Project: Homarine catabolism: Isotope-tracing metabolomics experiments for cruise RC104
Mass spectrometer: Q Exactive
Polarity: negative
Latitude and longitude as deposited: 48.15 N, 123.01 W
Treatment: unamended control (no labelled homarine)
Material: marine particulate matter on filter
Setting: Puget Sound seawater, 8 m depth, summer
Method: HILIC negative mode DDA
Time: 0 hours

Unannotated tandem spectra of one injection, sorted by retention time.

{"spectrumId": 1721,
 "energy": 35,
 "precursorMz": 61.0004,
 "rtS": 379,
 "MZ": [60.9918],
 "I": [100]}

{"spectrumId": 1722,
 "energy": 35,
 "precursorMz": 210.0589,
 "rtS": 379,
 "MZ": [210.0589, 141.0005, 156.0115, 61.9871, 63.9612, 64.9690, 92.0494, 183.0666, 146.0967, 156.0558, 134.0269, 68.0493, 169.0510, 186.1089],
 "I": [100, 69, 56, 16, 16, 13, 7, 4, 2, 2, 1, 1, 1, 1]}

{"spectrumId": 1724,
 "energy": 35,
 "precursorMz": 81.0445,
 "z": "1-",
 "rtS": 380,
 "MZ": [81.0446, 65.0133, 64.0180],
 "I": [100, 19, 5]}

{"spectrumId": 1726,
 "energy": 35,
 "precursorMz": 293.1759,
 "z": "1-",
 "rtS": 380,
 "MZ": [221.1543, 236.1051, 220.1464, 293.1776, 61.9871, 71.0126, 146.9646, 192.1150, 79.9559, 96.9587, 274.8815, 51.9788, 177.0911, 179.0086],
 "I": [100, 90, 45, 28, 14, 9, 9, 7, 4, 2, 2, 2, 2, 2]}

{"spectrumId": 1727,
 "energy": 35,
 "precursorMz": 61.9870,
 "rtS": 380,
 "MZ": [61.9871, 61.9951],
 "I": [100, 15]}

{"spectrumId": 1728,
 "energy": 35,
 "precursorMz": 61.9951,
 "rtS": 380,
 "MZ": [61.9871, 61.9951],
 "I": [100, 15]}

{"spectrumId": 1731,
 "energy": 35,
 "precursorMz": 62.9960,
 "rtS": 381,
 "MZ": [62.9961, 60.9919],
 "I": [100, 1]}

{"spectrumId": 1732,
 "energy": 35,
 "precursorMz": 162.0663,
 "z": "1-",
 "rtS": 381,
 "MZ": [56.9946, 121.0508, 122.9665, 61.9872, 140.9770, 82.0397, 136.0506, 120.0556, 147.0441, 65.0134, 120.0435, 66.0086, 135.0439, 122.0348, 97.0396, 118.9917, 81.0447, 72.9070, 72.0079, 128.0779, 73.9635, 73.9665, 158.9872, 93.8599, 96.0872, 66.8989],
 "I": [100, 82, 37, 28, 23, 22, 16, 10, 10, 10, 8, 7, 5, 5, 4, 4, 4, 4, 4, 3, 3, 3, 3, 3, 3, 3]}

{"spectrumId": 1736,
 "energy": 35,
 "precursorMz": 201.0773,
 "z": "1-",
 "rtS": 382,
 "MZ": [201.0770, 94.9796, 137.0345, 116.9273, 61.9872, 159.0670, 65.0134, 183.0670, 157.0859, 158.8907, 168.9364, 57.0305],
 "I": [100, 85, 80, 74, 69, 65, 58, 57, 52, 51, 47, 44]}

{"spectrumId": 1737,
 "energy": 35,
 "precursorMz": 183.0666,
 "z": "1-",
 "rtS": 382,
 "MZ": [183.0665, 156.0559, 143.0480, 76.9902, 94.9189, 138.9089, 142.9622, 122.8930, 78.9177, 173.9531, 153.0057, 128.0348, 171.8330, 119.0490, 153.9992, 75.8999],
 "I": [100, 71, 70, 59, 43, 38, 34, 26, 24, 23, 22, 21, 20, 20, 19, 18]}

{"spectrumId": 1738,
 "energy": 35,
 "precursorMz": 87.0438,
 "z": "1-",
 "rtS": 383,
 "MZ": [87.0439, 72.7571, 72.6981, 76.0780, 69.6934, 75.8368, 72.6951, 72.7223, 52.2485],
 "I": [100, 4, 3, 3, 3, 3, 3, 3, 3]}

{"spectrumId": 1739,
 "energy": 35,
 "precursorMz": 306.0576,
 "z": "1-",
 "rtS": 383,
 "MZ": [61.9871, 166.0534, 94.9795, 220.9356, 302.0377, 66.9574, 97.8758, 279.9147, 217.1893, 59.0536],
 "I": [100, 7, 7, 3, 2, 2, 2, 2, 2, 2]}

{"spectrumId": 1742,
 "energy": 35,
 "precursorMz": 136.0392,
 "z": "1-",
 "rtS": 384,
 "MZ": [63.9613, 118.0399, 65.9974, 136.0394, 67.0289, 109.9410, 96.0315, 106.0398, 65.0134, 92.9467],
 "I": [100, 79, 73, 71, 64, 63, 60, 52, 48, 44]}

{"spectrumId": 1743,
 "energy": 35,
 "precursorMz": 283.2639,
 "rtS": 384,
 "MZ": [283.2640],
 "I": [100]}

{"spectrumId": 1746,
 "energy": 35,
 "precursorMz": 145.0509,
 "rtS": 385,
 "MZ": [118.0400, 145.0511, 100.9246, 99.0804, 140.0046],
 "I": [100, 49, 9, 9, 7]}

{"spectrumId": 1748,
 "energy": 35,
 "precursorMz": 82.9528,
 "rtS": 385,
 "MZ": [82.9529, 66.9580],
 "I": [100, 5]}

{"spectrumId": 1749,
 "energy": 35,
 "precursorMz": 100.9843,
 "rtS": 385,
 "MZ": [56.9946, 74.9926, 58.0286, 60.9918, 72.0986, 75.9198],
 "I": [100, 94, 73, 44, 32, 29]}

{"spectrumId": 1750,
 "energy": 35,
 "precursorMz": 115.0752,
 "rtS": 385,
 "MZ": [115.0753, 73.0395, 59.0126, 71.0489, 71.0126, 70.8918],
 "I": [100, 21, 11, 7, 7, 4]}

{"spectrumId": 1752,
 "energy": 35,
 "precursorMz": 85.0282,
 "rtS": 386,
 "MZ": [85.0283, 68.9551],
 "I": [100, 58]}

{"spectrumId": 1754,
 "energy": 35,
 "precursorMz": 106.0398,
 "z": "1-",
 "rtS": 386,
 "MZ": [106.0398, 65.0132, 64.0180, 59.9953, 79.0289, 81.0212, 87.0338],
 "I": [100, 15, 12, 4, 1, 1, 1]}

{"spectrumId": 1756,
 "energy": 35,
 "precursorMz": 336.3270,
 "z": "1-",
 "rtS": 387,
 "MZ": [336.3274, 58.0286, 61.9871, 254.9062, 66.9421, 102.9579],
 "I": [100, 4, 3, 3, 2, 2]}

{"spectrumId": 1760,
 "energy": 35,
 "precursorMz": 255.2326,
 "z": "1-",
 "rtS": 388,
 "MZ": [255.2328],
 "I": [100]}

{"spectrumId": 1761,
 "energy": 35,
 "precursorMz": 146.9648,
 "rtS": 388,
 "MZ": [61.9871, 105.0446, 119.0239, 65.0133],
 "I": [100, 2, 1, 1]}

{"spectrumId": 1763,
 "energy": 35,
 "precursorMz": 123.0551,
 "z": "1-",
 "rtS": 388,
 "MZ": [81.0446, 123.0553, 82.0285, 58.0285, 56.9945, 54.9902, 64.0178, 82.0311, 65.0133, 59.9840, 114.1319, 52.0531],
 "I": [100, 74, 32, 25, 25, 10, 9, 8, 8, 8, 8, 7]}

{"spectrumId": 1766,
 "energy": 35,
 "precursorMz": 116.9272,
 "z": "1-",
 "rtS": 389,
 "MZ": [116.9274, 99.9246, 90.0085, 73.0283, 71.0490, 93.8686],
 "I": [100, 21, 3, 2, 1, 1]}

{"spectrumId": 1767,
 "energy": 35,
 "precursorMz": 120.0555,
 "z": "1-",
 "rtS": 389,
 "MZ": [120.0555, 61.9871, 79.0290, 65.0133, 103.9190, 76.1004],
 "I": [100, 4, 4, 2, 2, 2]}

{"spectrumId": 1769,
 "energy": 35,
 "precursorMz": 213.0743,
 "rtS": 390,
 "MZ": [213.0778, 64.9690, 149.1154, 63.9612, 147.0997, 142.0040, 141.0005, 93.0526, 92.0493, 136.0426, 137.0462, 157.0152, 156.0114, 148.1123, 65.9684, 66.9647, 146.0966, 134.0272],
 "I": [100, 21, 12, 9, 7, 5, 4, 3, 3, 3, 2, 2, 2, 2, 1, 1, 1, 1]}

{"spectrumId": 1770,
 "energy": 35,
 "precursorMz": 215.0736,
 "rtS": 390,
 "MZ": [215.0735, 66.9648, 149.1155, 65.9570, 147.0999, 143.9997, 144.0079, 93.0526, 142.9963, 138.0386, 92.0493, 159.0107, 139.0417, 158.0072, 171.0190, 64.9689, 172.0035, 151.1222, 176.0319],
 "I": [100, 21, 12, 11, 8, 6, 4, 4, 4, 3, 3, 2, 2, 2, 1, 1, 1, 1, 1]}

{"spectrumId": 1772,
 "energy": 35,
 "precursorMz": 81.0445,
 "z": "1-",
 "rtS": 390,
 "MZ": [81.0446, 65.0133, 64.0180],
 "I": [100, 18, 4]}

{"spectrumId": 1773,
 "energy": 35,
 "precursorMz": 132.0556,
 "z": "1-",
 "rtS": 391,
 "MZ": [132.0556, 91.0289, 67.0289, 105.0446, 81.0446, 64.0181, 65.0133, 92.9999, 77.0133, 106.0399, 125.1555, 95.9876, 76.0132, 50.0024, 56.9909],
 "I": [100, 96, 61, 37, 23, 11, 10, 7, 6, 3, 3, 3, 3, 3, 3]}

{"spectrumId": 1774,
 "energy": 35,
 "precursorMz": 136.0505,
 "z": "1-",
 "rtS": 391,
 "MZ": [136.0507, 65.0132, 96.0316, 65.9972, 67.0289, 106.0398, 61.9871, 63.9613, 109.0395, 118.0399, 66.0135, 63.9663, 95.0242],
 "I": [100, 47, 37, 36, 33, 32, 29, 27, 26, 23, 23, 20, 19]}

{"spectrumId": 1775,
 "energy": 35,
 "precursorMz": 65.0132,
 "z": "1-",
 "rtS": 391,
 "MZ": [65.0133, 64.0054, 64.9690],
 "I": [100, 3, 1]}

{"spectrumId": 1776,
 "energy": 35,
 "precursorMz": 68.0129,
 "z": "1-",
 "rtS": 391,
 "MZ": [68.0129, 50.0024, 65.9973, 56.7456, 62.0334],
 "I": [100, 35, 2, 1, 1]}

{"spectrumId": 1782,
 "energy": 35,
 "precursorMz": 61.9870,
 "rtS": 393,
 "MZ": [61.9872, 61.9951],
 "I": [100, 19]}

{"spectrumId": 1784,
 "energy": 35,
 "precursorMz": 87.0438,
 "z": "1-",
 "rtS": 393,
 "MZ": [87.0439, 58.7201, 50.8329, 61.9268, 53.4608],
 "I": [100, 3, 3, 3, 3]}

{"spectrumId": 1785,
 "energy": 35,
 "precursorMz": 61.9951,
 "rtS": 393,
 "MZ": [61.9871, 61.9951],
 "I": [100, 19]}

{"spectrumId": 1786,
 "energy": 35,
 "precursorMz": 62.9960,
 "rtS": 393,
 "MZ": [62.9961, 60.9919],
 "I": [100, 1]}

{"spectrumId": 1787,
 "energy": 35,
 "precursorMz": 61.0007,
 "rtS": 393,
 "MZ": [60.9918],
 "I": [100]}

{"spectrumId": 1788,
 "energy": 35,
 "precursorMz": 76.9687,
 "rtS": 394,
 "MZ": [76.9688, 59.9840, 59.9660],
 "I": [100, 6, 3]}

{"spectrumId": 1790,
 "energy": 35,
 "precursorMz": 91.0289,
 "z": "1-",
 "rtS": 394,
 "MZ": [91.0289, 74.9895, 50.0024, 75.9609, 64.0181, 59.9660, 59.0126, 65.0133, 51.0037],
 "I": [100, 24, 23, 4, 4, 3, 3, 1, 1]}
